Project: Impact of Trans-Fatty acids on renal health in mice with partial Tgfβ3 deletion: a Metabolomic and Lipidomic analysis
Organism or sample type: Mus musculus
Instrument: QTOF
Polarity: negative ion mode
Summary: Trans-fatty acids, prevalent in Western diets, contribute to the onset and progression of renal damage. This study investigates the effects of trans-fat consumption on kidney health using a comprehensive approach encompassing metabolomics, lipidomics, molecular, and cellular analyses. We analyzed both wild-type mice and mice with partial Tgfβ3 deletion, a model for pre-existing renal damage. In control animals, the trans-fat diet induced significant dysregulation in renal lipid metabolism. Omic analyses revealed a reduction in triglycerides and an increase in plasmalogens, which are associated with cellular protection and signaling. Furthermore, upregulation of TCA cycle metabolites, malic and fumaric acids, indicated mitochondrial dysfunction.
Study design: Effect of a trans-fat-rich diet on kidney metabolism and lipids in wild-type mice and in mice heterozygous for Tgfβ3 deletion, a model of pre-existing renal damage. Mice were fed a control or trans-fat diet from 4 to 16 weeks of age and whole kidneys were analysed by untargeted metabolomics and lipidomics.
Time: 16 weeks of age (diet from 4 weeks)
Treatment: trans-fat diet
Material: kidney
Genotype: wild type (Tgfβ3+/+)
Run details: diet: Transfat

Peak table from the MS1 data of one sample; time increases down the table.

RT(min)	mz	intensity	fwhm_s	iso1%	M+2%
25.99	762.954	1.0e3	67	-	-
25.99	552.795	9.8e2	116	-	-
25.99	89.918	9.4e2	26	-	-
26.01	129.867	3.0e3	469	-	-
26.01	254.986	1.2e3	91	-	-
26.01	441.832	9.8e2	10	-	-
26.01	200.986	9.6e2	23	-	-
26.02	398.884	1.2e3	27	-	-
26.04	471.838	9.8e2	25	-	-
26.04	184.888	9.7e2	7	-	-
26.06	610.806	1.0e3	17	-	-
26.06	439.810	9.4e2	7	-	-
26.07	122.931	2.5e3	246	-	-
26.07	57.961	1.4e3	159	-	-
26.07	647.792	1.0e3	17	-	-
26.07	262.912	9.9e2	78	-	-
26.09	129.976	1.5e3	604	-	-
26.09	144.870	1.1e3	21	-	-
26.09	239.947	1.1e3	59	-	-
26.09	624.799	9.7e2	18	-	-
26.11	511.822	1.3e3	380	-	-
26.12	304.983	9.7e2	50	-	-
26.12	688.761	9.5e2	29	-	-
26.14	291.884	1.2e3	125	-	-
26.14	489.830	1.1e3	19	-	-
26.16	666.062	1.2e3	21	-	-
26.16	337.868	1.1e3	20	-	-
26.19	184.921	1.3e3	109	-	-
26.19	446.905	1.3e3	374	-	-
26.19	154.991	1.2e3	150	-	-
26.19	236.945	1.0e3	22	-	-
26.21	295.989	1.2e3	15	-	-
26.21	607.039	1.1e3	13	-	-
26.21	203.890	1.1e3	19	-	-
26.21	257.918	1.0e3	11	-	-
26.22	740.080	1.0e3	20	-	-
26.22	888.116	1.0e3	41	-	-
26.24	178.951	1.5e3	80	-	-
26.24	256.933	1.1e3	16	-	-
26.24	447.975	9.4e2	10	-	-
26.26	478.823	1.0e3	83	-	-
26.26	124.933	1.0e3	19	-	-
26.26	533.020	1.0e3	14	-	-
26.26	544.817	9.6e2	17	-	-
26.27	342.847	1.3e3	9	-	-
26.27	229.917	1.2e3	161	-	-
26.27	452.921	1.0e3	29	-	-
26.27	151.894	9.9e2	17	-	-
26.29	459.002	1.2e3	22	-	-
26.29	367.903	9.7e2	41	-	-
26.31	681.057	9.5e2	11	-	-
26.32	233.931	1.3e3	21	-	-
26.32	233.946	1.2e3	24	-	-
26.32	530.865	1.1e3	30	-	-
26.32	390.875	1.0e3	85	-	-
26.34	178.978	1.3e3	25	-	-
26.34	296.990	1.0e3	50	-	-
26.36	116.986	1.4e3	43	-	-
26.36	365.890	1.1e3	183	-	-
26.37	781.953	1.3e3	296	-	-
26.37	376.928	9.9e2	29	-	-
26.37	408.841	9.9e2	23	-	-
26.37	576.861	9.6e2	6	-	-
26.39	248.937	1.2e3	109	-	-
26.39	924.935	1.0e3	16	-	-
26.41	838.942	1.1e3	78	-	-
26.42	164.837	1.3e3	90	-	-
26.42	454.853	9.8e2	22	-	-
26.44	612.966	1.2e3	165	-	-
26.44	466.828	1.2e3	97	-	-
26.46	874.941	1.2e3	54	-	-
26.46	512.973	1.0e3	92	-	-
26.46	118.898	9.9e2	6	-	-
26.47	137.900	2.3e3	497	-	-
26.47	321.892	1.5e3	25	-	-
26.47	305.914	1.2e3	56	-	-
26.47	233.940	1.1e3	18	-	-
26.47	203.890	1.0e3	20	-	-
26.47	144.922	9.7e2	22	-	-
26.49	141.889	1.3e3	183	-	-
26.49	217.952	1.0e3	17	-	-
26.51	416.847	1.1e3	13	-	-
26.51	452.921	9.4e2	21	-	-
26.52	336.876	2.8e3	7	-	-
26.52	392.881	1.1e3	6	-	-
26.54	236.946	1.1e3	37	-	-
26.54	56.964	1.1e3	29	-	-
26.56	295.991	1.4e3	19	-	-
26.56	740.080	1.2e3	20	-	-
26.56	293.878	1.1e3	29	-	-
26.57	290.933	1.1e3	32	-	-
26.59	225.915	9.7e2	13	-	-
26.59	392.885	9.5e2	6	-	-
26.61	489.827	1.4e3	78	-	-
26.61	447.975	1.3e3	14	-	-
26.61	84.939	1.1e3	123	-	-
26.61	326.877	9.9e2	10	-	-
26.61	533.020	9.5e2	22	-	-
26.62	57.961	1.4e3	43	-	-
26.62	342.851	1.3e3	52	-	-
26.62	301.932	1.1e3	5	-	-
26.62	262.910	1.1e3	22	-	-
26.62	256.933	1.0e3	14	-	-
26.64	355.028	1.1e3	18	-	-
26.66	804.069	9.8e2	13	-	-
26.67	374.954	1.1e3	12	-	-
26.67	607.038	9.3e2	16	-	-
26.69	123.878	2.0e3	452	-	-
26.69	257.919	1.0e3	53	-	-
26.71	520.908	9.8e2	36	-	-
26.71	411.881	9.6e2	19	-	-
26.72	61.989	1.1e3	11	-	-
26.72	398.882	9.8e2	17	-	-
26.74	94.995	1.5e3	99	-	-
26.74	556.814	1.1e3	104	-	-
26.74	306.861	1.1e3	150	-	-
26.74	738.951	9.7e2	43	-	-
26.76	160.976	2.1e3	7	-	-
26.76	134.988	1.3e3	446	-	-
26.76	246.936	1.1e3	93	-	-
26.76	308.907	1.1e3	57	-	-
26.76	56.944	1.1e3	95	-	-
26.76	337.868	1.0e3	29	-	-
26.77	1115.987	9.8e2	51	-	-
26.77	165.041	9.4e2	31	-	-
26.79	336.859	3.3e3	11	-	-
26.79	148.948	1.1e3	35	-	-
26.79	344.979	9.7e2	20	-	-
26.79	198.893	9.6e2	15	-	-
26.81	196.920	9.5e2	20	-	-
26.82	188.947	2.2e3	133	-	-
26.82	96.939	1.7e3	419	-	-
26.82	178.978	1.6e3	26	-	-
26.82	542.823	1.3e3	506	-	-
26.82	269.131	1.3e3	116	-	-
26.82	831.949	1.0e3	20	-	-
26.82	514.890	9.9e2	23	-	-
26.84	372.900	1.4e3	576	-	-
26.84	392.884	1.2e3	76	-	-
26.84	604.798	1.1e3	80	-	-
26.84	88.934	1.0e3	49	-	-
26.84	512.974	9.6e2	20	-	-
26.86	254.987	1.4e3	41	-	-
26.86	474.192	1.1e3	145	-	-
26.87	321.893	1.3e3	31	-	-
26.89	166.923	1.2e3	274	-	-
26.91	94.917	2.8e3	651	-	-
26.91	276.897	1.5e3	57	-	-
26.91	303.914	1.1e3	31	-	-
26.91	460.212	1.0e3	14	-	-
26.91	340.204	9.6e2	24	-	-
26.91	626.970	9.4e2	41	-	-
26.92	974.932	1.1e3	39	-	-
26.92	788.947	1.0e3	63	-	-
26.96	116.929	1.5e3	98	-	-
26.96	742.954	1.3e3	327	-	-
26.96	194.951	1.2e3	200	-	-
26.96	393.894	1.0e3	52	-	-
26.96	297.901	9.5e2	18	-	-
26.97	226.966	2.6e3	762	-	-
26.97	170.911	1.4e3	143	-	-
26.97	293.877	9.6e2	27	-	-
26.97	371.901	9.5e2	25	-	-
26.99	205.983	1.1e3	14	-	-
27.02	150.962	2.2e3	63	-	-
27.02	303.912	1.0e3	9	-	-
27.02	950.946	1.0e3	124	-	-
27.04	162.839	3.0e3	483	-	-
27.04	670.779	1.2e3	82	-	-
27.04	144.922	9.7e2	21	-	-
27.06	128.932	1.3e3	331	-	-
27.07	154.991	1.2e3	36	-	-
27.07	304.983	9.4e2	29	-	-
27.09	173.909	1.5e3	302	-	-
27.09	89.918	1.3e3	69	-	-
27.09	458.863	1.2e3	133	-	-
27.09	119.932	1.2e3	17	-	-
27.09	262.911	1.0e3	59	-	-
27.11	339.877	1.3e3	12	-	-
27.11	305.914	1.3e3	39	-	-
27.11	398.880	1.1e3	19	-	-
27.12	201.893	1.2e3	99	-	-
27.12	589.762	1.2e3	164	-	-
27.12	56.964	1.1e3	23	-	-
27.12	151.894	9.9e2	15	-	-
27.12	352.924	9.8e2	42	-	-
27.14	56.944	1.0e3	25	-	-
27.17	203.891	1.1e3	43	-	-
27.19	57.961	1.5e3	71	-	-
27.19	255.938	1.2e3	6	-	-
27.19	296.990	1.1e3	57	-	-
27.19	828.094	1.0e3	35	-	-
27.19	233.945	9.4e2	6	-	-
27.22	418.847	1.1e3	107	-	-
27.24	61.989	1.2e3	34	-	-
27.24	118.898	9.4e2	23	-	-
27.26	88.934	1.1e3	14	-	-
27.26	84.939	9.8e2	31	-	-
27.27	137.873	1.3e3	136	-	-
27.27	254.987	1.2e3	21	-	-
27.27	514.891	1.2e3	20	-	-
27.27	411.881	1.0e3	6	-	-
27.27	470.841	9.4e2	33	-	-
27.29	336.865	2.9e3	7	-	-
27.29	466.825	1.0e3	10	-	-
27.31	303.882	1.4e3	301	-	-
27.32	178.952	1.7e3	56	-	-
27.32	318.890	1.0e3	33	-	-
27.32	728.807	9.6e2	11	-	-
27.34	250.145	1.1e3	16	-	-
27.34	604.798	1.1e3	83	-	-
27.34	738.767	9.9e2	9	-	-
27.36	233.945	1.8e3	4	-	-
27.36	233.930	1.3e3	4	-	-
27.37	305.877	1.1e3	11	-	-
27.37	308.907	1.0e3	15	-	-
27.37	726.099	9.8e2	27	-	-
27.37	303.915	9.4e2	12	-	-
27.39	598.851	1.1e3	19	-	-
27.41	392.880	1.0e3	10	-	-
27.41	478.824	9.6e2	39	-	-
27.42	276.899	1.3e3	34	-	-
27.42	398.881	1.1e3	33	-	-
27.42	686.762	1.0e3	193	-	-
27.44	466.827	1.3e3	89	-	-
27.47	268.897	2.8e3	612	-	-
27.47	275.905	1.9e3	398	-	-
27.47	505.802	1.8e3	704	-	-
27.47	480.817	9.5e2	7	-	-
27.51	344.862	9.9e2	30	-	-
27.52	494.869	9.4e2	31	-	-
27.54	219.951	1.7e3	20	-	-
27.54	306.861	1.4e3	157	-	-
27.54	305.914	1.1e3	49	-	-
27.54	297.827	1.0e3	32	-	-
27.56	166.866	9.6e2	7	-	-
27.59	591.769	9.7e2	80	-	-
27.59	523.989	9.4e2	16	-	-
27.61	216.871	1.2e3	45	-	-
27.61	233.941	1.2e3	19	-	-
27.61	236.947	1.1e3	22	-	-
27.61	371.901	1.0e3	36	-	-
27.62	154.991	1.2e3	23	-	-
27.62	293.878	1.2e3	27	-	-
27.62	233.946	1.1e3	31	-	-
27.64	56.943	1.1e3	10	-	-
27.64	444.012	9.8e2	52	-	-
27.66	123.005	1.2e3	141	-	-
27.66	148.950	1.1e3	13	-	-
27.66	889.117	9.5e2	47	-	-
27.67	178.992	1.1e3	27	-	-
27.67	257.918	9.7e2	17	-	-
27.69	178.950	1.3e3	26	-	-
27.69	688.762	1.1e3	169	-	-
27.69	151.896	1.0e3	20	-	-
27.71	258.982	1.3e3	230	-	-
27.71	514.890	1.0e3	14	-	-
27.71	548.800	1.0e3	26	-	-
27.72	178.977	1.7e3	17	-	-
27.72	248.883	1.6e3	313	-	-
27.74	321.894	1.3e3	51	-	-
27.74	530.866	1.0e3	72	-	-
27.76	468.831	1.7e3	458	-	-
27.76	203.890	9.6e2	9	-	-
27.76	416.848	9.6e2	19	-	-
27.77	276.895	1.3e3	12	-	-
27.77	508.874	1.2e3	56	-	-
27.81	539.896	9.8e2	13	-	-
27.82	137.873	1.1e3	16	-	-
27.82	257.921	1.0e3	9	-	-
27.84	290.932	1.2e3	13	-	-
27.84	178.911	1.1e3	8	-	-
27.84	297.827	9.6e2	14	-	-
27.86	443.830	3.1e3	708	-	-
27.86	205.985	1.1e3	47	-	-
27.87	439.892	9.5e2	10	-	-
27.89	116.986	1.4e3	66	-	-
27.89	201.893	1.2e3	40	-	-
27.89	181.992	1.1e3	45	-	-
27.89	255.940	1.1e3	33	-	-
27.91	164.837	1.2e3	84	-	-
27.91	217.952	1.1e3	40	-	-
27.92	489.827	1.4e3	308	-	-
27.92	296.991	1.3e3	135	-	-
27.92	418.848	1.1e3	19	-	-
27.92	337.205	1.1e3	32	-	-
27.92	294.883	1.0e3	38	-	-
27.94	291.884	1.4e3	60	-	-
27.94	325.904	1.1e3	141	-	-
27.94	352.925	9.4e2	8	-	-
27.97	250.982	1.2e3	152	-	-
27.99	267.934	1.2e3	172	-	-
28.01	276.897	1.8e3	21	-	-
28.01	393.894	1.1e3	73	-	-
28.01	229.917	9.9e2	22	-	-
28.01	56.944	9.4e2	25	-	-
28.02	99.946	2.7e3	655	-	-
28.02	465.919	1.1e3	34	-	-
28.02	239.947	9.4e2	13	-	-
28.04	741.080	1.1e3	20	-	-
28.06	170.988	1.2e3	24	-	-
28.06	838.942	1.1e3	160	-	-
28.06	303.913	1.1e3	53	-	-
28.07	340.204	1.1e3	11	-	-
28.07	308.906	1.1e3	43	-	-
28.09	301.932	1.5e3	292	-	-
28.09	398.882	1.1e3	17	-	-
28.11	180.915	2.0e3	9	-	-
28.11	534.019	1.2e3	116	-	-
28.11	223.948	1.0e3	8	-	-
28.12	178.952	1.2e3	23	-	-
28.14	337.870	1.1e3	97	-	-
28.14	166.922	1.0e3	10	-	-
28.16	61.989	9.7e2	11	-	-
28.17	478.822	1.1e3	29	-	-
28.17	170.911	9.5e2	8	-	-
28.19	257.920	1.3e3	53	-	-
28.19	598.849	1.0e3	30	-	-
28.19	294.885	9.3e2	4	-	-
28.21	290.933	1.3e3	46	-	-
28.21	731.050	1.0e3	42	-	-
28.22	670.029	1.2e3	252	-	-
28.22	660.819	1.0e3	49	-	-
28.24	88.934	1.2e3	51	-	-
28.24	525.772	9.5e2	8	-	-
28.26	681.058	1.2e3	305	-	-
28.26	452.849	1.1e3	120	-	-
28.27	270.975	9.3e2	7	-	-
28.29	219.951	1.6e3	22	-	-
28.29	148.956	9.9e2	7	-	-
28.29	416.848	9.9e2	41	-	-
28.29	352.925	9.9e2	15	-	-
28.29	454.851	9.8e2	9	-	-
28.29	390.876	9.7e2	9	-	-
28.31	294.953	1.6e3	779	-	-
28.31	321.898	1.0e3	7	-	-
28.31	262.911	1.0e3	17	-	-
28.31	610.806	9.7e2	34	-	-
28.32	291.883	1.2e3	17	-	-
28.32	962.135	1.2e3	232	-	-
28.32	732.048	1.1e3	72	-	-
28.32	276.900	1.1e3	5	-	-
28.32	534.811	9.7e2	10	-	-
28.32	582.011	9.4e2	10	-	-
28.34	154.991	1.1e3	13	-	-
28.34	166.866	1.1e3	55	-	-
28.34	91.022	1.0e3	11	-	-
28.34	738.764	1.0e3	79	-	-
28.36	216.871	1.1e3	20	-	-
28.36	788.945	9.5e2	34	-	-
28.37	256.934	1.5e3	144	-	-
28.37	550.799	1.4e3	410	-	-
28.37	312.172	1.2e3	90	-	-
28.37	255.940	1.1e3	48	-	-
28.37	94.995	1.1e3	35	-	-
28.37	548.802	9.9e2	10	-	-
28.37	56.964	9.9e2	13	-	-
28.37	647.791	9.6e2	17	-	-
28.39	207.920	2.0e3	500	-	-
28.39	236.928	1.4e3	66	-	-
28.41	205.985	1.1e3	30	-	-
28.42	276.897	1.6e3	23	-	-
28.42	620.777	1.5e3	511	-	-
28.42	225.026	1.1e3	41	-	-
28.42	232.892	1.1e3	20	-	-
28.42	363.928	9.4e2	10	-	-
28.44	121.029	1.3e3	118	-	-
28.44	221.025	1.1e3	59	-	-
28.44	552.797	1.1e3	12	-	-
28.44	398.880	1.0e3	18	-	-
28.46	556.815	1.1e3	44	-	-
28.49	248.885	1.5e3	7	-	-
28.49	404.856	1.3e3	126	-	-
28.51	376.949	1.1e3	81	-	-
28.51	530.866	1.1e3	81	-	-
28.52	451.969	1.1e3	43	-	-
28.52	444.014	1.1e3	76	-	-
28.52	266.152	1.0e3	30	-	-
28.52	297.901	9.8e2	51	-	-
28.52	407.863	9.5e2	21	-	-
28.54	394.976	1.2e3	87	-	-
28.54	426.890	1.0e3	19	-	-
28.56	523.988	1.0e3	51	-	-
28.56	203.890	9.7e2	16	-	-
28.56	608.038	9.6e2	44	-	-
28.57	219.951	1.8e3	10	-	-
28.57	342.850	1.4e3	79	-	-
28.57	250.983	1.2e3	41	-	-
28.57	57.962	1.2e3	21	-	-
28.57	448.975	1.2e3	32	-	-
28.57	329.958	1.1e3	63	-	-
28.59	308.907	1.0e3	37	-	-
28.59	217.953	1.0e3	32	-	-
28.61	166.923	1.5e3	53	-	-
28.61	181.992	1.1e3	46	-	-
28.61	89.918	9.8e2	23	-	-
28.62	337.205	1.2e3	122	-	-
28.62	367.902	1.1e3	65	-	-
28.62	148.950	1.1e3	18	-	-
28.62	291.887	1.1e3	12	-	-
